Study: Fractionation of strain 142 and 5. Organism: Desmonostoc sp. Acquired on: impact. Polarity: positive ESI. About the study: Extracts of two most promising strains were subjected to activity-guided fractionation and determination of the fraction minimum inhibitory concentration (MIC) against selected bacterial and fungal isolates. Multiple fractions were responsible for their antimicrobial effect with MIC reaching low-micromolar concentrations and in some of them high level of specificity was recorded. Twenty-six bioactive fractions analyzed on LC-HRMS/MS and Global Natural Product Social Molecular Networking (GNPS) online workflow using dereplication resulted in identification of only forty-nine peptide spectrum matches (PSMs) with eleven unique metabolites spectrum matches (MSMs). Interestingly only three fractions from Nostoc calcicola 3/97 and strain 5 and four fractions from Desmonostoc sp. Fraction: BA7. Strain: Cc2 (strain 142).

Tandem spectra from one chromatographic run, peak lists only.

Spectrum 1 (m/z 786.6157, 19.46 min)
strong (>30%): 184.076 786.607
weak (<5%): 185.081 313.280

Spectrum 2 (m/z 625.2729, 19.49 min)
strong (>30%): 625.273
medium (5-30%): 349.235 607.259 608.263
weak (<5%): 623.418

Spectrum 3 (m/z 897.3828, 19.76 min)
strong (>30%): 897.386
weak (<5%): 811.349

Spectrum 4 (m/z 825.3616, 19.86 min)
strong (>30%): 825.360
weak (<5%): 155.073 739.317 823.530

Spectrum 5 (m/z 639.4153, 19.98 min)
strong (>30%): 639.415
weak (<5%): 157.127

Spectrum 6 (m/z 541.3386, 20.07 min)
strong (>30%): 541.340
medium (5-30%): 193.124 237.113 327.196 497.329
weak (<5%): 117.092 175.137 194.124 235.099 236.099 328.199 498.330 539.302

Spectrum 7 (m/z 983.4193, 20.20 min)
strong (>30%): 983.420
weak (<5%): 553.228 625.249 711.299 726.309

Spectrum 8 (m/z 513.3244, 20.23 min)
strong (>30%): 193.123 513.325
medium (5-30%): 194.126 235.097 237.114
weak (<5%): 191.108 236.101 238.115 447.338 496.407 511.310 511.350

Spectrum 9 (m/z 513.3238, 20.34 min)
strong (>30%): 193.122 237.113 513.325
medium (5-30%): 194.127 235.097 236.104 238.116 447.331 511.383
weak (<5%): 191.108 249.178 448.331 479.355 480.359 511.308

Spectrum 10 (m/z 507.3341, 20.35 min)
strong (>30%): 507.336
medium (5-30%): 505.342
weak (<5%): 136.063 191.108 195.007 240.086 277.220 313.288

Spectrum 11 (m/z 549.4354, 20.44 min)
strong (>30%): 547.368
medium (5-30%): 225.112 347.222

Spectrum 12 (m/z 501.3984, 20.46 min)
strong (>30%): 501.399
medium (5-30%): 133.102 195.103 225.115 285.228 329.212 331.229 345.284 437.349 469.372 470.376 499.310
weak (<5%): 291.234 332.227 438.349

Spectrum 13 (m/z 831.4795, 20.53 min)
strong (>30%): 829.517 831.482

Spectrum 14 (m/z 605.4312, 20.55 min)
strong (>30%): 603.419 605.428
medium (5-30%): 275.202 311.264 313.278 603.360
weak (<5%): 312.261 349.236 545.350 585.461

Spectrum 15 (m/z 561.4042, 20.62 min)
strong (>30%): 561.404
medium (5-30%): 559.360
weak (<5%): 251.099 253.113 291.271 433.216

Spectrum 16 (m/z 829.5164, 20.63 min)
strong (>30%): 829.514
weak (<5%): 828.460

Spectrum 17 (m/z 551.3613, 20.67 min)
strong (>30%): 225.113 551.363
medium (5-30%): 347.224 349.240 350.243 504.349 549.344
weak (<5%): 226.115 249.148 348.223

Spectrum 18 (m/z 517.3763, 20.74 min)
strong (>30%): 517.376
medium (5-30%): 515.340 515.417
weak (<5%): 193.122 236.152 237.160 497.413 499.400

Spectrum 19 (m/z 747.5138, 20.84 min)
strong (>30%): 585.458 586.459 747.518
medium (5-30%): 587.474
weak (<5%): 729.520 745.497

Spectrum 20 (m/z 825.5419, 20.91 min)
strong (>30%): 825.543
medium (5-30%): 823.524

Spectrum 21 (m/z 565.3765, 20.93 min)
strong (>30%): 565.379
medium (5-30%): 563.385
weak (<5%): 257.133

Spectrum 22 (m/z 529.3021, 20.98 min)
strong (>30%): 529.304
medium (5-30%): 353.272
weak (<5%): 329.210 354.281 527.342

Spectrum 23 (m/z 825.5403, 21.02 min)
strong (>30%): 825.542
medium (5-30%): 823.524

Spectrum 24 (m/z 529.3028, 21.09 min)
strong (>30%): 529.304
medium (5-30%): 353.270
weak (<5%): 199.020 354.271 527.374

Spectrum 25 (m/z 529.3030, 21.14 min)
strong (>30%): 529.305
medium (5-30%): 353.272
weak (<5%): 354.274 527.334

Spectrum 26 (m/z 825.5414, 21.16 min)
strong (>30%): 825.541
medium (5-30%): 823.522
weak (<5%): 184.075

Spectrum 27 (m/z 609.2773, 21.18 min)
strong (>30%): 609.277
weak (<5%): 312.259 328.145 333.248 533.227 590.564 593.245

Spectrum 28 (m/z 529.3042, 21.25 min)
strong (>30%): 529.305
medium (5-30%): 353.272
weak (<5%): 354.270 527.189

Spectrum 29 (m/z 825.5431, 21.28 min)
strong (>30%): 823.526 825.541

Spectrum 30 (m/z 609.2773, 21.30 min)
strong (>30%): 609.276
weak (<5%): 313.272 314.276 593.255
